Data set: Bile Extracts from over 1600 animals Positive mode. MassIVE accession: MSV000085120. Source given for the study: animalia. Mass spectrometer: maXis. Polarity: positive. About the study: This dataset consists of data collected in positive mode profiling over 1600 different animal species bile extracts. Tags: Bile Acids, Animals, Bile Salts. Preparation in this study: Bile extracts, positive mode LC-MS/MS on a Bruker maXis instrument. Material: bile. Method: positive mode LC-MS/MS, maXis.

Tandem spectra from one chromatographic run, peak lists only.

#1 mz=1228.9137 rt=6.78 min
{"ions": [[146.983, 5], [184.075, 4], [625.519, 5], [626.517, 2], [749.512, 14], [750.512, 6], [808.377, 3], [808.582, 100], [809.583, 47], [810.591, 13], [811.601, 3]]}

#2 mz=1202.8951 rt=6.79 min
{"ions": [[104.105, 4], [146.985, 13], [184.075, 100], [198.090, 6], [565.525, 4], [598.483, 4], [599.496, 4], [603.533, 4], [625.525, 12], [721.480, 5], [723.491, 10], [749.511, 14], [750.462, 5], [750.514, 11], [778.516, 5], [780.549, 16], [781.509, 5], [781.563, 10], [782.410, 4], [782.570, 64], [783.565, 36], [784.583, 5], [786.399, 4], [786.601, 41], [787.592, 10], [806.519, 4], [808.364, 4], [808.437, 6], [808.586, 79], [809.421, 4], [809.541, 16], [809.589, 35], [810.587, 18], [812.588, 3], [813.594, 3], [834.617, 4]]}

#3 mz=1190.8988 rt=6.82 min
{"ions": [[146.985, 4], [184.075, 51], [185.078, 9], [749.512, 15], [761.600, 6], [774.592, 4], [780.542, 4], [780.587, 4], [781.539, 5], [782.436, 6], [782.564, 23], [783.572, 16], [784.526, 5], [784.591, 4], [786.618, 27], [787.389, 4], [787.480, 4], [787.614, 23], [788.552, 4], [788.636, 7], [808.351, 4], [808.431, 8], [808.591, 100], [809.431, 4], [809.587, 49], [810.488, 4], [810.548, 6], [810.610, 15], [811.607, 6], [832.529, 4], [834.611, 6]]}

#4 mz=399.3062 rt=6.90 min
{"ions": [[98.955, 7], [98.984, 6], [125.001, 5], [145.097, 5], [163.015, 11], [164.022, 5], [184.071, 8], [337.177, 10], [338.195, 6], [339.219, 20], [355.268, 6], [357.224, 13], [358.225, 6], [399.306, 100]]}

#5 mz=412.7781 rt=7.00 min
{"ions": [[112.115, 2], [125.004, 7], [163.022, 18], [165.016, 2], [181.024, 3], [184.076, 3], [216.974, 3], [218.979, 2], [257.099, 2], [277.206, 2], [319.191, 15], [320.181, 2], [321.189, 2], [335.195, 2], [337.203, 100], [338.210, 15], [339.213, 5], [341.199, 5], [341.238, 6], [343.195, 3], [355.219, 9], [356.221, 4], [359.231, 5], [360.219, 4], [360.254, 2], [361.195, 2]]}

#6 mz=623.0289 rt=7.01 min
{"ions": [[125.994, 6], [168.003, 5], [245.923, 4], [247.937, 4], [287.929, 5], [288.937, 4], [289.947, 10], [290.920, 4], [291.943, 6], [292.919, 4], [331.959, 13], [333.945, 7], [349.960, 5], [351.957, 12], [353.959, 6], [373.970, 8], [393.972, 28], [394.974, 5], [395.968, 4], [413.971, 25], [415.975, 10], [416.954, 7], [455.988, 22], [457.985, 8], [475.990, 23], [477.988, 37], [478.977, 6], [494.002, 6], [519.999, 4], [540.001, 100], [540.993, 14], [542.005, 7], [558.004, 32], [559.027, 6], [602.015, 5], [623.032, 88]]}

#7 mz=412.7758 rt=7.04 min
{"ions": [[111.119, 3], [123.116, 2], [125.005, 6], [137.127, 2], [146.984, 4], [163.002, 4], [163.022, 4], [181.001, 2], [181.031, 4], [184.077, 13], [216.979, 5], [259.050, 4], [277.208, 3], [277.234, 3], [319.195, 19], [320.184, 3], [320.204, 4], [335.182, 3], [337.203, 100], [338.206, 29], [339.199, 7], [341.235, 4], [355.121, 3], [355.215, 16], [359.250, 10], [360.220, 11], [361.237, 3], [365.184, 3], [368.284, 3]]}

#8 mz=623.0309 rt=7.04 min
{"ions": [[125.990, 9], [232.926, 4], [245.941, 5], [248.975, 5], [287.932, 7], [288.928, 4], [289.938, 6], [290.925, 8], [291.937, 5], [311.944, 6], [329.957, 4], [331.918, 5], [331.954, 15], [349.957, 4], [351.963, 7], [353.949, 8], [371.966, 4], [373.969, 7], [391.961, 4], [393.966, 29], [395.969, 4], [413.980, 11], [415.969, 18], [416.974, 4], [455.987, 16], [457.979, 11], [475.994, 27], [477.990, 45], [478.979, 7], [540.008, 100], [541.002, 10], [542.006, 4], [557.890, 5], [558.014, 34], [559.017, 6], [623.032, 83]]}

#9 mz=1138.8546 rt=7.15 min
{"ions": [[146.978, 10], [184.074, 14], [603.517, 10], [625.373, 3], [625.445, 5], [625.516, 21], [626.522, 7], [749.400, 5], [749.451, 10], [749.510, 21], [750.531, 5], [751.369, 3], [751.511, 5], [782.512, 6], [782.563, 3], [786.593, 4], [787.615, 3], [796.579, 5], [806.556, 5], [807.407, 4], [807.577, 3], [808.340, 4], [808.586, 100], [809.455, 7], [809.582, 65], [810.531, 4], [810.594, 16]]}

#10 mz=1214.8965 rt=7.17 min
{"ions": [[184.074, 5], [625.485, 5], [625.527, 5], [721.482, 4], [749.507, 12], [750.490, 7], [751.505, 6], [773.494, 5], [781.586, 6], [782.554, 8], [783.559, 7], [785.618, 5], [786.553, 4], [786.602, 7], [804.536, 5], [808.367, 7], [808.583, 100], [809.388, 5], [809.438, 5], [809.589, 49], [810.499, 4], [810.605, 14], [811.564, 4], [828.568, 4], [829.550, 5], [832.579, 10], [833.599, 7], [834.504, 8], [834.599, 20], [835.596, 13], [836.523, 4], [836.622, 4], [838.568, 4], [860.629, 4], [876.575, 6]]}

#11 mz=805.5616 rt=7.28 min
{"ions": [[146.984, 52], [164.992, 4], [184.075, 60], [185.079, 3], [502.326, 2], [524.304, 2], [603.536, 21], [604.535, 7], [621.479, 3], [623.491, 2], [625.517, 72], [626.520, 19], [745.475, 4], [746.461, 2], [747.492, 4], [749.270, 2], [749.314, 2], [749.510, 100], [750.387, 3], [750.516, 27], [751.515, 2], [805.560, 4]]}

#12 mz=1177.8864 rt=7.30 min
{"ions": [[104.114, 6], [146.988, 7], [184.033, 11], [184.073, 100], [723.455, 9], [723.488, 12], [749.497, 8], [749.525, 10], [750.504, 5], [758.534, 12], [760.499, 10], [760.586, 24], [761.591, 6], [779.550, 5], [780.513, 8], [780.549, 13], [781.496, 5], [781.547, 17], [782.495, 15], [782.561, 50], [783.575, 22], [784.577, 11], [785.585, 5], [786.347, 6], [786.602, 27], [787.613, 26], [788.635, 8], [796.590, 6], [804.402, 6], [804.557, 5], [808.391, 7], [808.465, 15], [808.575, 90], [809.507, 19], [809.589, 58], [810.572, 12]]}

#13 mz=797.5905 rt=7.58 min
{"ions": [[146.983, 16], [184.074, 100], [185.079, 5], [591.539, 3], [613.517, 5], [614.519, 3], [625.515, 9], [626.520, 3], [723.504, 2], [737.510, 5], [738.507, 3], [749.510, 9], [750.516, 4], [782.570, 6], [783.560, 3], [786.597, 17], [787.605, 5], [797.587, 7]]}

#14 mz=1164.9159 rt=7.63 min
{"ions": [[146.984, 16], [184.076, 57], [198.089, 4], [536.514, 4], [603.501, 3], [625.519, 13], [626.513, 5], [627.503, 3], [698.533, 5], [749.509, 26], [750.496, 11], [751.490, 4], [751.532, 4], [753.522, 3], [754.544, 8], [755.546, 3], [760.573, 9], [761.573, 3], [780.541, 3], [781.549, 5], [782.561, 12], [783.559, 4], [786.603, 10], [787.604, 3], [796.571, 5], [806.562, 6], [808.394, 4], [808.487, 20], [808.580, 100], [809.407, 5], [809.462, 5], [809.593, 45], [810.542, 7], [810.596, 13], [811.566, 5], [834.589, 3]]}

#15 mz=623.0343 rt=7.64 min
{"ions": [[123.998, 5], [125.978, 4], [168.008, 7], [201.967, 4], [206.972, 5], [247.944, 4], [270.002, 4], [287.947, 4], [288.931, 5], [289.934, 8], [291.916, 9], [292.921, 6], [309.950, 4], [311.940, 6], [329.952, 6], [331.951, 15], [333.957, 5], [351.958, 7], [353.945, 5], [373.966, 6], [391.985, 4], [393.965, 27], [413.972, 11], [414.970, 4], [415.972, 12], [455.990, 18], [475.992, 28], [477.985, 40], [478.987, 6], [539.883, 5], [540.008, 100], [541.002, 7], [542.016, 5], [558.013, 24], [602.001, 4], [623.033, 83]]}

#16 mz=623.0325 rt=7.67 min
{"ions": [[125.991, 7], [182.969, 8], [204.974, 7], [267.941, 8], [288.988, 6], [289.940, 9], [289.989, 7], [290.926, 9], [291.942, 6], [308.939, 6], [329.964, 7], [331.910, 6], [331.954, 14], [332.944, 6], [349.956, 5], [351.959, 17], [353.961, 10], [354.942, 6], [371.976, 7], [393.971, 34], [395.969, 7], [411.976, 6], [413.968, 13], [415.981, 15], [455.972, 25], [457.993, 8], [475.950, 11], [475.992, 18], [477.997, 53], [478.995, 6], [539.999, 100], [541.009, 20], [558.019, 44], [558.923, 6], [559.030, 6], [623.030, 79]]}

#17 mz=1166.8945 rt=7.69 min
{"ions": [[146.983, 19], [164.997, 5], [184.074, 42], [274.096, 3], [536.486, 3], [603.528, 5], [625.399, 3], [625.514, 16], [626.514, 9], [627.537, 3], [698.506, 3], [723.507, 5], [749.510, 25], [750.434, 3], [750.517, 10], [751.524, 3], [755.497, 3], [755.542, 3], [759.573, 3], [760.595, 3], [780.565, 5], [782.508, 3], [782.570, 6], [783.560, 6], [786.572, 4], [786.611, 4], [787.620, 3], [796.580, 3], [808.164, 3], [808.332, 4], [808.391, 4], [808.575, 100], [809.441, 5], [809.585, 44], [810.585, 14], [835.611, 3]]}

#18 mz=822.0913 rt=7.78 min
{"ions": [[146.983, 15], [184.075, 100], [185.075, 4], [603.522, 3], [625.515, 6], [639.530, 2], [640.523, 2], [651.536, 5], [652.520, 4], [749.520, 7], [750.499, 2], [754.528, 2], [761.516, 3], [775.538, 3], [776.527, 5], [808.408, 2], [808.583, 15], [809.579, 5], [810.601, 2], [811.542, 2], [820.580, 3]]}

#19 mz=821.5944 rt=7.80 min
{"ions": [[146.984, 12], [184.075, 100], [186.081, 2], [603.539, 3], [604.548, 2], [617.556, 2], [625.489, 5], [627.507, 2], [651.531, 4], [652.538, 3], [749.520, 7], [750.504, 4], [754.537, 4], [763.514, 2], [764.513, 2], [764.556, 3], [771.495, 2], [775.519, 7], [776.488, 3], [776.534, 3], [808.581, 19], [809.512, 2], [809.605, 9], [810.594, 5], [819.581, 2], [821.605, 3]]}

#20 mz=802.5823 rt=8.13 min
{"ions": [[146.984, 11], [184.028, 4], [184.074, 100], [185.080, 8], [621.475, 3], [623.501, 3], [625.488, 3], [625.524, 4], [737.506, 2], [745.482, 4], [747.495, 3], [749.502, 5], [787.601, 2], [796.521, 2], [796.583, 6], [797.553, 2], [800.619, 9]]}

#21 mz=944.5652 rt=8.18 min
{"ions": [[146.984, 63], [148.961, 5], [184.076, 7], [246.229, 5], [465.246, 8], [599.474, 5], [603.530, 17], [604.548, 7], [623.494, 8], [625.512, 49], [626.438, 5], [626.516, 31], [749.430, 6], [749.512, 44], [750.518, 23], [808.402, 6], [808.467, 6], [808.584, 100], [809.582, 30], [810.511, 5], [810.577, 16], [811.506, 5], [876.588, 6], [877.574, 6]]}

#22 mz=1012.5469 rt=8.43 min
{"ions": [[146.935, 5], [146.966, 5], [146.986, 26], [184.072, 14], [506.393, 5], [603.547, 6], [625.517, 23], [626.530, 8], [749.509, 39], [750.467, 11], [750.509, 15], [806.560, 5], [808.283, 5], [808.430, 8], [808.586, 100], [809.593, 61], [810.423, 5], [810.600, 21], [811.549, 6]]}

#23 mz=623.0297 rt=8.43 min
{"ions": [[168.003, 5], [182.974, 5], [246.927, 5], [287.942, 6], [288.997, 6], [290.927, 5], [309.948, 5], [331.951, 13], [332.948, 5], [351.938, 6], [351.964, 8], [373.944, 6], [391.947, 5], [393.974, 26], [395.967, 6], [413.983, 12], [414.951, 6], [415.955, 14], [415.985, 18], [416.964, 6], [435.977, 7], [455.974, 15], [457.934, 6], [475.995, 23], [476.971, 6], [477.992, 40], [478.952, 7], [478.992, 10], [539.941, 21], [540.009, 100], [540.080, 5], [541.015, 9], [557.970, 6], [558.022, 36], [559.009, 6], [623.030, 63]]}

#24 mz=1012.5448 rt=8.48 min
{"ions": [[146.983, 43], [164.992, 5], [184.075, 12], [603.486, 5], [603.545, 7], [604.456, 4], [625.434, 6], [625.517, 16], [626.510, 5], [749.473, 25], [749.510, 29], [750.364, 4], [750.506, 19], [751.472, 7], [782.572, 6], [807.483, 5], [808.267, 5], [808.454, 12], [808.592, 100], [809.494, 12], [809.592, 54], [810.572, 15], [876.564, 7], [877.588, 7], [948.500, 6]]}

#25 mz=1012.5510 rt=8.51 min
{"ions": [[184.070, 12], [624.856, 4], [749.486, 9], [750.496, 6], [775.553, 4], [796.601, 4], [797.614, 4], [806.570, 7], [807.547, 4], [808.416, 7], [808.580, 100], [809.425, 6], [809.576, 37], [810.567, 19], [811.604, 6], [830.584, 4], [835.502, 4], [876.573, 22], [877.584, 9], [890.591, 4], [944.581, 4]]}

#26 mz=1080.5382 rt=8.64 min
{"ions": [[184.075, 6], [200.959, 5], [737.497, 5], [749.485, 7], [783.553, 8], [796.575, 6], [808.577, 100], [809.582, 52], [810.550, 8], [810.591, 13], [811.589, 11], [822.612, 6], [834.583, 8], [835.545, 5], [835.627, 5], [876.489, 5], [876.562, 30], [877.520, 6], [877.568, 10], [878.542, 6], [878.589, 9], [944.525, 5]]}

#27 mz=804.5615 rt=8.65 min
{"ions": [[146.983, 94], [164.994, 6], [184.074, 100], [185.075, 10], [186.079, 3], [267.265, 2], [465.232, 6], [469.266, 3], [601.510, 2], [603.533, 34], [604.537, 6], [621.485, 3], [623.497, 5], [625.384, 3], [625.513, 80], [626.517, 9], [747.489, 5], [749.353, 2], [749.506, 55], [750.509, 8], [801.613, 2]]}

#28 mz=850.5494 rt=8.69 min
{"ions": [[146.985, 100], [164.993, 11], [184.075, 45], [185.080, 8], [226.946, 8], [305.980, 9], [577.531, 6], [597.483, 12], [598.524, 8], [599.490, 31], [600.459, 10], [626.521, 6], [641.487, 8], [650.478, 7], [651.535, 8], [663.457, 7], [663.547, 14], [664.527, 12], [665.521, 7], [721.478, 9], [722.495, 7], [723.496, 23], [724.490, 12], [749.519, 7], [775.531, 8], [780.552, 19], [781.526, 14], [781.576, 16], [781.632, 8], [782.571, 39], [783.445, 7], [783.562, 16], [784.568, 8], [808.579, 19], [822.587, 11], [848.595, 9]]}

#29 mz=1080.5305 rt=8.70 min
{"ions": [[146.985, 23], [184.062, 9], [502.315, 5], [625.513, 15], [626.530, 7], [651.436, 5], [737.469, 4], [749.391, 7], [749.505, 30], [750.494, 9], [751.503, 6], [782.591, 4], [796.590, 7], [806.523, 6], [806.626, 7], [808.408, 5], [808.471, 14], [808.583, 100], [809.592, 43], [810.487, 5], [810.592, 17], [811.601, 5], [822.599, 6], [823.595, 5], [834.581, 8], [834.616, 8], [835.546, 4], [835.613, 5], [876.564, 12], [878.591, 6]]}

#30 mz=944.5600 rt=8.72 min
{"ions": [[107.083, 4], [109.093, 3], [146.985, 91], [184.064, 4], [325.009, 6], [465.216, 8], [470.244, 4], [494.983, 4], [556.790, 3], [603.525, 19], [604.538, 6], [613.479, 4], [625.522, 39], [626.396, 4], [626.462, 4], [626.523, 22], [627.544, 5], [652.532, 3], [747.510, 4], [749.317, 5], [749.512, 46], [750.500, 20], [750.527, 22], [751.524, 9], [805.547, 4], [806.538, 5], [808.376, 5], [808.449, 14], [808.581, 100], [809.483, 8], [809.584, 78], [810.568, 14], [822.594, 3], [834.599, 6], [860.599, 3], [877.577, 3]]}

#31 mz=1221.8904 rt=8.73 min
{"ions": [[184.076, 28], [749.480, 12], [749.526, 8], [750.521, 9], [764.531, 11], [771.499, 7], [780.565, 12], [782.572, 23], [783.587, 8], [784.592, 6], [796.581, 23], [797.583, 7], [801.558, 5], [802.559, 5], [806.570, 16], [808.360, 8], [808.470, 8], [808.581, 100], [809.584, 70], [810.573, 20], [819.608, 5], [822.606, 32], [823.576, 22], [824.607, 7], [830.535, 7], [832.580, 12], [833.571, 5], [834.475, 5], [834.537, 14], [834.611, 47], [835.583, 22], [836.579, 5], [860.583, 13], [861.603, 9], [876.551, 6], [877.578, 12]]}

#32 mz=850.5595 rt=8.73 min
{"ions": [[146.983, 100], [184.076, 63], [186.089, 7], [200.944, 6], [575.521, 7], [576.498, 5], [577.497, 11], [599.504, 26], [600.516, 5], [601.522, 8], [617.544, 6], [625.495, 9], [651.551, 6], [663.520, 9], [664.526, 7], [723.488, 19], [724.504, 5], [725.512, 7], [749.504, 9], [780.549, 22], [781.525, 6], [781.558, 10], [782.498, 15], [782.560, 41], [783.500, 6], [783.581, 20], [788.529, 9], [797.583, 5], [808.533, 7], [808.574, 6], [808.618, 5], [809.564, 6], [809.606, 6], [823.604, 6], [848.568, 8], [848.611, 6]]}

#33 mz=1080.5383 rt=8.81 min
{"ions": [[146.983, 24], [185.072, 5], [603.528, 7], [604.547, 5], [617.567, 6], [625.469, 7], [625.510, 13], [626.515, 15], [749.261, 6], [749.458, 14], [749.520, 28], [750.518, 12], [763.546, 9], [778.557, 5], [782.543, 5], [782.601, 7], [783.548, 6], [796.579, 10], [808.452, 8], [808.578, 100], [809.584, 50], [810.590, 14], [822.535, 5], [822.611, 11], [823.578, 7], [823.626, 12], [834.622, 8], [835.535, 5], [876.546, 8], [933.389, 5]]}

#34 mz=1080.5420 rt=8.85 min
{"ions": [[146.983, 40], [164.991, 5], [168.976, 5], [184.042, 9], [184.076, 8], [472.883, 5], [488.845, 7], [625.386, 7], [625.511, 18], [626.517, 9], [664.193, 5], [749.435, 9], [749.513, 36], [750.512, 10], [751.544, 6], [776.524, 5], [780.572, 7], [782.577, 8], [806.561, 9], [807.587, 6], [808.472, 18], [808.586, 100], [809.239, 5], [809.409, 8], [809.469, 4], [809.588, 72], [810.523, 8], [810.569, 18], [812.589, 6], [822.591, 19], [822.654, 5], [823.600, 6], [834.583, 9]]}

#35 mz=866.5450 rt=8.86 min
{"ions": [[140.071, 6], [146.949, 10], [146.984, 100], [147.121, 13], [148.990, 7], [165.007, 10], [184.079, 22], [253.247, 6], [591.540, 7], [592.547, 10], [603.510, 10], [604.534, 6], [613.467, 7], [613.508, 15], [625.514, 22], [626.533, 16], [627.521, 10], [679.537, 7], [724.489, 6], [737.501, 16], [738.516, 7], [749.458, 26], [749.502, 23], [750.513, 11], [796.418, 7], [796.482, 9], [796.579, 43], [797.577, 25], [807.334, 6], [808.469, 17], [808.527, 21], [808.585, 70], [809.446, 7], [809.577, 29], [810.583, 7], [862.603, 7]]}

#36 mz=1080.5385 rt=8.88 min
{"ions": [[146.982, 29], [184.079, 6], [282.929, 4], [432.907, 4], [603.541, 6], [625.424, 5], [625.508, 11], [626.535, 4], [652.541, 4], [749.422, 4], [749.508, 18], [750.425, 4], [750.494, 7], [763.502, 6], [775.516, 5], [780.524, 9], [782.539, 6], [785.564, 5], [796.576, 4], [806.545, 6], [808.577, 100], [809.580, 43], [810.467, 4], [810.595, 16], [812.577, 4], [822.609, 6], [823.526, 4], [823.612, 7], [824.593, 7], [833.611, 4], [834.555, 5], [834.594, 4], [860.610, 6], [876.515, 4], [876.563, 6], [877.586, 7]]}

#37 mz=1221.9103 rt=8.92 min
{"ions": [[146.983, 36], [184.071, 32], [599.506, 7], [625.508, 15], [626.517, 10], [639.533, 7], [749.367, 8], [749.504, 27], [750.326, 8], [763.515, 10], [764.533, 10], [775.506, 20], [781.530, 8], [782.570, 26], [783.572, 8], [786.590, 8], [796.584, 13], [797.554, 9], [800.547, 8], [808.376, 9], [808.584, 100], [809.498, 13], [809.590, 48], [810.594, 22], [811.567, 8], [822.596, 47], [823.592, 31], [824.611, 11], [834.596, 32], [834.683, 8], [835.598, 25], [836.555, 8], [836.631, 11], [856.585, 10], [860.541, 7], [861.620, 8]]}

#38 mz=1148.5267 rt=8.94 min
{"ions": [[146.980, 28], [184.078, 25], [597.492, 5], [625.532, 6], [626.522, 7], [651.533, 5], [724.511, 5], [725.517, 7], [745.479, 6], [749.374, 5], [749.532, 15], [750.509, 9], [751.486, 6], [764.506, 10], [782.575, 6], [796.586, 5], [797.601, 7], [806.571, 7], [808.427, 8], [808.582, 100], [809.437, 7], [809.523, 13], [809.586, 56], [810.504, 11], [810.566, 15], [810.610, 14], [811.602, 6], [822.619, 15], [823.584, 8], [834.558, 7], [834.616, 11], [835.590, 6], [876.532, 9], [876.591, 19], [877.479, 6], [877.537, 6]]}

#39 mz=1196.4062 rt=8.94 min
{"ions": [[146.984, 20], [184.046, 12], [184.074, 94], [185.078, 7], [625.492, 10], [626.497, 5], [749.511, 17], [750.490, 8], [751.490, 6], [763.528, 8], [775.516, 8], [780.549, 12], [782.572, 19], [783.587, 6], [784.578, 6], [786.571, 9], [786.610, 12], [787.613, 7], [794.576, 5], [796.573, 16], [797.605, 10], [800.618, 6], [801.595, 11], [807.549, 6], [808.392, 15], [808.589, 100], [809.573, 40], [810.594, 15], [811.599, 5], [822.564, 16], [823.581, 14], [824.560, 5], [834.606, 20], [835.602, 5], [856.595, 5], [860.528, 5]]}

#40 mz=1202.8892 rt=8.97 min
{"ions": [[146.974, 3], [184.075, 34], [625.492, 4], [749.511, 9], [750.520, 6], [781.584, 3], [782.541, 10], [783.557, 6], [784.590, 3], [786.617, 4], [787.556, 4], [787.617, 9], [788.581, 6], [789.623, 4], [796.554, 5], [796.594, 9], [797.606, 5], [800.617, 6], [806.558, 6], [808.417, 5], [808.485, 15], [808.582, 100], [809.585, 47], [810.495, 4], [810.600, 19], [812.601, 3], [822.605, 13], [823.423, 3], [823.523, 3], [823.576, 4], [832.574, 5], [834.536, 6], [834.603, 13], [835.602, 9], [836.612, 4], [876.526, 3]]}
